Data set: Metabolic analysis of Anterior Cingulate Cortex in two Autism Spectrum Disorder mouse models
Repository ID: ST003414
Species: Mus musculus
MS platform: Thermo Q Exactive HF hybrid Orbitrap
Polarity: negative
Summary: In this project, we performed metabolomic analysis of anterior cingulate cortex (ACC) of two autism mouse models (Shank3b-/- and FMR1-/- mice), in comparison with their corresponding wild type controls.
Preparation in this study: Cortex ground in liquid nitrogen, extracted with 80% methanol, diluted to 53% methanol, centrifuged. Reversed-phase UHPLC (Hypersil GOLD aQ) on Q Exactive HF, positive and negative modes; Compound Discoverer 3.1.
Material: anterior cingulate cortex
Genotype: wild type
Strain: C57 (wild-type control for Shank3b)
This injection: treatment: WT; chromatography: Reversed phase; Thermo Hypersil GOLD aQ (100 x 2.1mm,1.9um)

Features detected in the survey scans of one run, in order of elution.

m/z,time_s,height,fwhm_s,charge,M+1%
391.2532,896,6.9e5,5,-,-
568.4829,896,6.7e5,3,-,-
1039.8143,896,4.7e5,5,-,-
652.4511,896,2.9e5,4,-,-
342.2712,897,1.1e6,6,-,-
335.2572,897,1.1e6,9,-,-
384.3126,897,1.0e6,5,-,-
606.5481,897,8.3e5,4,-,-
680.4464,897,7.9e5,6,1,66
679.4470,897,6.4e5,6,-,-
381.1607,897,4.8e5,8,-,-
1038.8139,897,3.8e5,7,-,-
758.3348,897,3.2e5,6,-,-
753.4677,897,6.9e5,6,-,-
1088.8305,897,5.2e5,6,-,-
630.3795,897,4.5e5,4,-,-
101.9440,897,2.4e5,6,-,-
282.9035,898,1.2e6,3,-,-
907.6395,898,1.1e6,7,1,87
901.6814,898,1.0e6,4,-,-
459.2085,898,9.0e5,7,-,-
608.3226,898,6.9e5,7,-,-
284.5643,898,6.0e5,6,-,-
277.9902,898,5.2e5,6,-,-
204.0907,898,4.5e5,21,-,-
631.4821,898,2.7e5,6,-,-
611.5278,899,1.1e6,5,-,-
174.9517,899,8.2e5,9,-,-
459.2749,899,7.9e5,3,-,-
379.1798,899,6.2e5,3,-,-
191.0715,899,5.7e5,14,-,-
458.2769,899,4.9e5,6,-,-
218.9587,899,3.8e5,12,-,-
117.9255,899,2.9e5,18,-,-
454.1961,900,1.1e6,3,-,-
413.2725,900,9.0e5,4,-,-
276.0544,900,8.9e5,7,-,-
100.9263,900,8.6e5,17,-,-
459.2950,900,7.4e5,4,1,32
531.2954,900,7.1e5,3,-,-
205.0872,900,6.0e5,15,-,-
235.0389,900,6.0e5,7,-,-
479.1417,900,5.9e5,5,-,-
696.3750,900,5.8e5,8,-,-
594.3429,900,5.6e5,4,-,-
101.9341,900,5.1e5,33,-,-
536.2369,900,5.0e5,3,-,-
463.2878,900,5.0e5,3,-,-
951.6973,900,4.9e5,3,-,-
487.2889,900,4.9e5,3,-,-
190.0753,900,3.7e5,16,-,-
287.0390,900,3.4e5,6,-,-
493.2275,900,2.8e5,3,-,-
143.9256,900,2.7e5,8,-,-
225.0027,900,2.3e5,5,-,-
188.0404,900,2.1e5,6,-,-
519.1544,900,1.7e5,5,-,-
464.2855,900,1.2e6,4,-,-
635.5044,900,1.0e6,5,-,-
133.0097,900,9.7e5,7,-,-
343.1409,900,9.0e5,6,-,-
176.0203,900,8.9e5,8,-,-
195.0270,900,8.9e5,7,-,-
161.9361,900,8.7e5,7,-,-
794.5728,900,8.1e5,12,1,43
234.0429,900,6.8e5,8,-,-
196.0263,900,6.7e5,6,-,-
667.4814,900,6.1e5,5,1,41
222.0231,900,6.0e5,10,-,-
141.9290,900,6.0e5,7,-,-
444.2444,900,5.6e5,10,-,-
197.0228,900,5.3e5,7,-,-
203.9465,900,5.2e5,8,-,-
909.6421,900,5.2e5,6,-,-
135.8952,900,5.0e5,6,-,-
266.0181,900,4.9e5,5,-,-
441.2876,900,4.7e5,3,-,-
556.2954,900,4.6e5,3,-,-
257.9743,900,4.6e5,5,-,-
537.2342,900,4.5e5,5,-,-
469.2257,900,4.4e5,5,-,-
563.1609,900,4.2e5,3,-,-
118.9273,900,3.9e5,7,-,-
208.0466,900,3.8e5,7,-,-
647.3312,900,3.5e5,6,-,-
177.0559,900,3.4e5,29,-,-
246.0628,900,3.4e5,3,-,-
145.0297,900,3.4e5,8,-,-
549.1464,900,3.1e5,3,-,-
325.1857,900,2.9e5,3,-,-
470.2260,900,2.9e5,4,-,-
164.0395,900,2.9e5,8,-,-
278.0502,900,2.8e5,4,-,-
189.0367,900,2.7e5,4,-,-
224.0062,900,2.4e5,3,-,-
395.2615,900,2.4e5,3,-,-
483.2417,900,2.3e5,3,-,-
529.1225,900,2.0e5,3,-,-
175.0244,900,2.0e5,5,-,-
264.0425,900,1.8e5,4,-,-
340.2866,901,1.2e6,6,-,-
136.8921,901,1.1e6,8,-,-
511.3057,901,9.9e5,4,1,33
131.0140,901,9.2e5,7,-,-
264.0346,901,8.0e5,7,-,-
177.0167,901,7.3e5,7,-,-
132.0134,901,7.1e5,7,-,-
258.9703,901,6.7e5,4,-,-
275.0579,901,6.6e5,6,-,-
130.0176,901,6.6e5,7,-,-
242.9623,901,6.6e5,5,-,-
546.2835,901,6.3e5,6,-,-
114.9345,901,5.9e5,8,-,-
201.8594,901,5.8e5,7,-,-
175.0206,901,4.9e5,6,-,-
957.6550,901,4.6e5,4,-,-
174.0244,901,4.4e5,7,-,-
267.0144,901,4.4e5,5,-,-
131.9448,901,4.3e5,20,-,-
288.0350,901,4.2e5,5,-,-
223.0193,901,4.2e5,12,-,-
228.9461,901,4.2e5,5,-,-
304.0529,901,4.1e5,7,-,-
214.8600,901,4.0e5,6,-,-
230.8699,901,4.0e5,8,-,-
151.0233,901,3.9e5,6,-,-
215.0428,901,3.8e5,5,-,-
199.8515,901,3.3e5,5,-,-
203.0352,901,3.2e5,6,-,-
583.3821,901,3.2e5,6,-,-
190.0197,901,3.1e5,5,-,-
110.9762,901,3.0e5,6,-,-
299.2594,901,2.9e5,5,-,-
191.0159,901,2.8e5,4,-,-
661.3595,901,2.7e5,6,-,-
289.0326,901,2.7e5,5,-,-
648.3322,901,2.6e5,6,-,-
739.3957,901,2.5e5,4,-,-
167.0317,901,2.5e5,4,-,-
202.0390,901,2.4e5,6,-,-
585.3795,901,2.4e5,5,-,-
421.1190,901,2.4e5,5,-,-
259.0497,901,2.4e5,4,-,-
316.7796,901,2.3e5,4,-,-
198.8649,901,2.3e5,6,-,-
724.5306,901,2.2e5,4,-,-
252.9293,901,2.2e5,4,-,-
132.9006,901,2.0e5,5,-,-
676.3847,901,1.9e5,12,-,-
265.1490,901,1.9e5,4,-,-
279.0470,901,1.7e5,6,-,-
602.3486,901,1.5e5,7,-,-
650.3331,901,1.5e5,6,-,-
158.9394,902,1.2e6,8,-,-
194.0308,902,8.9e5,7,-,-
307.0426,902,8.5e5,6,-,-
204.9428,902,8.5e5,9,-,-
580.3271,902,7.0e5,4,-,-
151.0203,902,6.3e5,7,-,-
150.0239,902,4.9e5,6,-,-
265.0308,902,4.4e5,8,-,-
641.2407,902,3.9e5,8,-,-
101.9245,902,2.2e5,13,-,-
725.3087,902,1.6e5,6,-,-
115.8984,903,4.5e5,14,-,-
165.8379,903,2.1e5,46,-,-
531.2316,904,7.5e5,9,1,43
568.3634,904,2.5e5,6,-,-
736.4064,904,2.3e5,7,-,-
456.2283,904,2.0e5,7,-,-
207.9793,904,1.6e5,16,-,-
429.2302,904,1.6e5,5,-,-
202.8582,904,1.3e5,4,-,-
669.3311,904,1.2e5,4,-,-
115.9437,904,4.1e5,17,-,-
485.2257,904,3.1e5,10,1,40
115.9257,904,2.5e5,16,-,-
457.2270,904,1.6e5,7,-,-
319.2650,904,1.5e5,5,-,-
128.9502,904,1.4e5,11,-,-
182.9792,904,1.4e5,17,-,-
260.0000,904,1.2e5,15,-,-
132.9431,904,1.1e5,6,-,-
757.3352,905,3.9e5,6,1,60
634.3380,905,3.1e5,7,-,-
322.1954,905,1.3e5,15,-,-
415.3078,906,7.1e5,6,1,31
437.2686,906,4.3e5,7,1,24
620.3589,906,2.4e5,12,1,34
870.5163,906,1.7e5,15,-,-
464.3166,906,1.5e5,5,-,-
389.2684,906,1.2e5,4,-,-
363.2403,906,1.2e5,9,-,-
325.2759,906,1.2e5,5,-,-
497.3167,907,8.2e5,8,1,24
409.2466,907,8.0e5,10,1,30
834.5116,907,6.1e5,6,1,56
346.2476,907,3.3e5,13,-,-
413.2900,907,1.5e5,4,-,-
778.5622,907,1.2e5,8,-,-
